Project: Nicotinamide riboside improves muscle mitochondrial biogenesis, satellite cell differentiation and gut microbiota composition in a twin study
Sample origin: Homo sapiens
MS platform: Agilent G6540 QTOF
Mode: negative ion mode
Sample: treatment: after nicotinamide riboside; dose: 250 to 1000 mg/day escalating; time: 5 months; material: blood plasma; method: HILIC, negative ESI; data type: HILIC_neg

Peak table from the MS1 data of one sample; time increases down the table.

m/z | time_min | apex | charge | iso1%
442.994 | 11.57 | 1.3e3 | - | -
712.998 | 11.57 | 1.1e3 | - | -
168.990 | 11.57 | 8.3e2 | - | -
907.014 | 11.57 | 8.2e2 | - | -
568.999 | 11.58 | 1.2e3 | - | -
362.993 | 11.58 | 1.1e3 | - | -
718.996 | 11.58 | 9.6e2 | - | -
917.014 | 11.58 | 8.4e2 | - | -
860.993 | 11.58 | 8.4e2 | - | -
259.001 | 11.59 | 1.2e3 | - | -
767.004 | 11.59 | 1.1e3 | - | -
893.009 | 11.59 | 9.1e2 | - | -
200.998 | 11.59 | 8.9e2 | - | -
456.996 | 11.60 | 1.3e3 | - | -
741.006 | 11.60 | 1.2e3 | - | -
254.989 | 11.60 | 9.8e2 | - | -
821.014 | 11.60 | 9.0e2 | - | -
997.008 | 11.60 | 8.5e2 | - | -
606.999 | 11.61 | 1.3e3 | - | -
550.997 | 11.61 | 1.2e3 | - | -
524.995 | 11.61 | 1.2e3 | - | -
402.994 | 11.61 | 1.2e3 | - | -
330.991 | 11.61 | 1.0e3 | - | -
312.991 | 11.62 | 9.7e2 | - | -
829.010 | 11.62 | 9.6e2 | - | -
783.004 | 11.62 | 9.4e2 | - | -
833.009 | 11.62 | 8.8e2 | - | -
749.000 | 11.63 | 1.1e3 | - | -
673.005 | 11.63 | 1.1e3 | - | -
773.007 | 11.63 | 9.8e2 | - | -
240.989 | 11.63 | 8.9e2 | - | -
794.993 | 11.63 | 8.9e2 | - | -
897.007 | 11.63 | 8.4e2 | - | -
578.994 | 11.64 | 1.2e3 | - | -
416.995 | 11.64 | 9.8e2 | - | -
899.008 | 11.64 | 9.3e2 | - | -
835.002 | 11.64 | 8.4e2 | - | -
292.989 | 11.65 | 1.3e3 | - | -
628.999 | 11.65 | 1.3e3 | - | -
247.000 | 11.65 | 1.1e3 | - | -
635.003 | 11.65 | 1.1e3 | - | -
851.004 | 11.65 | 1.0e3 | - | -
330.982 | 11.65 | 1.0e3 | - | -
722.992 | 11.65 | 9.4e2 | - | -
861.007 | 11.65 | 9.2e2 | - | -
745.006 | 11.65 | 9.0e2 | - | -
1007.008 | 11.65 | 8.6e2 | - | -
370.998 | 11.66 | 1.2e3 | - | -
763.006 | 11.66 | 1.1e3 | - | -
236.979 | 11.66 | 1.0e3 | - | -
426.988 | 11.66 | 1.0e3 | - | -
260.998 | 11.66 | 8.5e2 | - | -
654.998 | 11.67 | 1.3e3 | - | -
773.003 | 11.67 | 1.2e3 | - | -
689.001 | 11.67 | 1.2e3 | - | -
306.998 | 11.67 | 1.2e3 | - | -
364.990 | 11.67 | 1.1e3 | - | -
455.001 | 11.67 | 1.1e3 | - | -
815.005 | 11.67 | 1.0e3 | - | -
817.005 | 11.67 | 1.0e3 | 1 | 51
608.990 | 11.67 | 1.0e3 | - | -
511.002 | 11.68 | 1.3e3 | - | -
758.998 | 11.68 | 1.3e3 | - | -
352.993 | 11.68 | 1.2e3 | - | -
246.993 | 11.68 | 1.0e3 | - | -
560.993 | 11.68 | 9.8e2 | - | -
1041.011 | 11.68 | 8.5e2 | - | -
671.003 | 11.69 | 1.1e3 | - | -
240.993 | 11.69 | 9.0e2 | - | -
947.012 | 11.69 | 8.5e2 | - | -
278.990 | 11.70 | 1.1e3 | - | -
823.010 | 11.70 | 1.1e3 | - | -
288.998 | 11.70 | 8.2e2 | - | -
506.996 | 11.71 | 1.3e3 | - | -
753.003 | 11.71 | 1.1e3 | - | -
827.006 | 11.71 | 1.0e3 | - | -
766.998 | 11.71 | 9.7e2 | - | -
386.998 | 11.71 | 9.1e2 | - | -
919.013 | 11.71 | 8.4e2 | - | -
404.996 | 11.72 | 1.2e3 | - | -
428.992 | 11.72 | 1.2e3 | - | -
454.996 | 11.72 | 1.2e3 | - | -
246.982 | 11.72 | 1.0e3 | - | -
600.993 | 11.72 | 1.0e3 | - | -
304.997 | 11.72 | 8.6e2 | - | -
751.005 | 11.73 | 1.3e3 | - | -
819.004 | 11.73 | 1.2e3 | - | -
647.000 | 11.73 | 1.2e3 | - | -
328.993 | 11.73 | 9.9e2 | - | -
740.997 | 11.73 | 9.8e2 | - | -
292.993 | 11.73 | 8.5e2 | - | -
909.003 | 11.73 | 8.5e2 | - | -
330.994 | 11.74 | 1.3e3 | - | -
589.000 | 11.74 | 1.2e3 | - | -
640.998 | 11.74 | 1.1e3 | - | -
754.999 | 11.74 | 9.3e2 | - | -
953.001 | 11.74 | 8.3e2 | - | -
632.997 | 11.75 | 1.2e3 | - | -
604.999 | 11.75 | 1.2e3 | - | -
422.995 | 11.75 | 1.2e3 | - | -
352.989 | 11.75 | 1.1e3 | - | -
789.001 | 11.75 | 9.7e2 | - | -
838.996 | 11.75 | 9.5e2 | - | -
879.007 | 11.75 | 9.1e2 | - | -
725.010 | 11.75 | 8.6e2 | - | -
462.996 | 11.76 | 1.3e3 | - | -
290.997 | 11.76 | 1.3e3 | - | -
830.999 | 11.76 | 9.6e2 | - | -
806.996 | 11.76 | 8.8e2 | - | -
260.997 | 11.76 | 8.2e2 | - | -
665.000 | 11.77 | 1.2e3 | - | -
703.002 | 11.77 | 1.1e3 | - | -
281.003 | 11.77 | 1.0e3 | - | -
789.012 | 11.77 | 8.2e2 | - | -
370.998 | 11.78 | 1.1e3 | - | -
752.998 | 11.78 | 1.1e3 | - | -
455.002 | 11.78 | 9.9e2 | - | -
873.005 | 11.78 | 9.8e2 | - | -
248.998 | 11.78 | 8.4e2 | - | -
635.000 | 11.79 | 1.2e3 | - | -
310.996 | 11.79 | 9.9e2 | - | -
575.004 | 11.79 | 9.9e2 | - | -
119.036 | 11.79 | 9.9e2 | - | -
364.997 | 11.79 | 9.7e2 | - | -
266.992 | 11.79 | 8.7e2 | - | -
953.010 | 11.79 | 8.6e2 | - | -
662.998 | 11.80 | 1.3e3 | - | -
321.000 | 11.80 | 1.2e3 | - | -
262.994 | 11.80 | 1.2e3 | - | -
338.998 | 11.80 | 1.1e3 | - | -
881.003 | 11.80 | 9.3e2 | - | -
330.992 | 11.80 | 8.7e2 | - | -
258.997 | 11.81 | 1.1e3 | - | -
192.991 | 11.81 | 1.0e3 | - | -
911.008 | 11.81 | 9.6e2 | - | -
829.004 | 11.81 | 9.1e2 | - | -
671.000 | 11.82 | 1.1e3 | - | -
506.992 | 11.82 | 1.0e3 | - | -
666.995 | 11.82 | 9.1e2 | - | -
553.001 | 11.84 | 1.3e3 | - | -
312.991 | 11.84 | 1.1e3 | - | -
711.002 | 11.84 | 1.1e3 | - | -
362.995 | 11.84 | 8.4e2 | - | -
720.997 | 11.84 | 8.2e2 | - | -
757.005 | 11.85 | 1.2e3 | - | -
672.996 | 11.85 | 1.1e3 | - | -
519.002 | 11.85 | 1.1e3 | - | -
889.006 | 11.85 | 9.5e2 | - | -
759.010 | 11.85 | 9.2e2 | - | -
694.994 | 11.86 | 1.1e3 | - | -
747.003 | 11.86 | 1.1e3 | - | -
723.000 | 11.86 | 1.1e3 | - | -
542.997 | 11.86 | 1.1e3 | - | -
923.007 | 11.86 | 9.0e2 | - | -
977.013 | 11.86 | 8.5e2 | - | -
777.010 | 11.87 | 1.1e3 | - | -
283.000 | 11.87 | 1.0e3 | - | -
849.006 | 11.87 | 1.0e3 | - | -
797.005 | 11.87 | 9.0e2 | - | -
550.999 | 11.88 | 1.3e3 | - | -
689.003 | 11.88 | 1.2e3 | - | -
394.988 | 11.88 | 1.2e3 | - | -
530.994 | 11.88 | 1.2e3 | - | -
259.000 | 11.88 | 1.1e3 | - | -
733.002 | 11.88 | 1.1e3 | - | -
835.001 | 11.88 | 8.8e2 | - | -
316.987 | 11.88 | 8.4e2 | - | -
615.004 | 11.89 | 1.1e3 | - | -
727.009 | 11.89 | 1.1e3 | - | -
851.004 | 11.89 | 1.1e3 | - | -
805.002 | 11.89 | 9.3e2 | - | -
688.996 | 11.89 | 9.2e2 | - | -
753.008 | 11.89 | 9.1e2 | - | -
919.010 | 11.89 | 9.0e2 | - | -
867.006 | 11.89 | 8.3e2 | - | -
685.002 | 11.90 | 1.2e3 | - | -
322.994 | 11.90 | 1.2e3 | - | -
557.002 | 11.90 | 1.2e3 | - | -
737.004 | 11.90 | 1.2e3 | - | -
412.992 | 11.90 | 1.1e3 | - | -
457.000 | 11.90 | 1.0e3 | - | -
671.009 | 11.90 | 9.0e2 | - | -
891.006 | 11.91 | 9.1e2 | - | -
847.009 | 11.91 | 8.6e2 | - | -
987.004 | 11.91 | 8.5e2 | - | -
473.001 | 11.92 | 1.3e3 | - | -
284.997 | 11.92 | 1.0e3 | - | -
620.998 | 11.93 | 1.3e3 | - | -
382.996 | 11.93 | 1.2e3 | - | -
608.999 | 11.93 | 1.2e3 | - | -
787.003 | 11.93 | 1.1e3 | - | -
763.001 | 11.93 | 9.9e2 | - | -
236.980 | 11.93 | 9.1e2 | - | -
356.990 | 11.94 | 1.3e3 | - | -
292.988 | 11.94 | 1.3e3 | - | -
506.990 | 11.94 | 1.3e3 | - | -
560.999 | 11.94 | 1.2e3 | - | -
655.001 | 11.94 | 1.2e3 | - | -
634.996 | 11.94 | 1.1e3 | - | -
681.007 | 11.95 | 1.2e3 | - | -
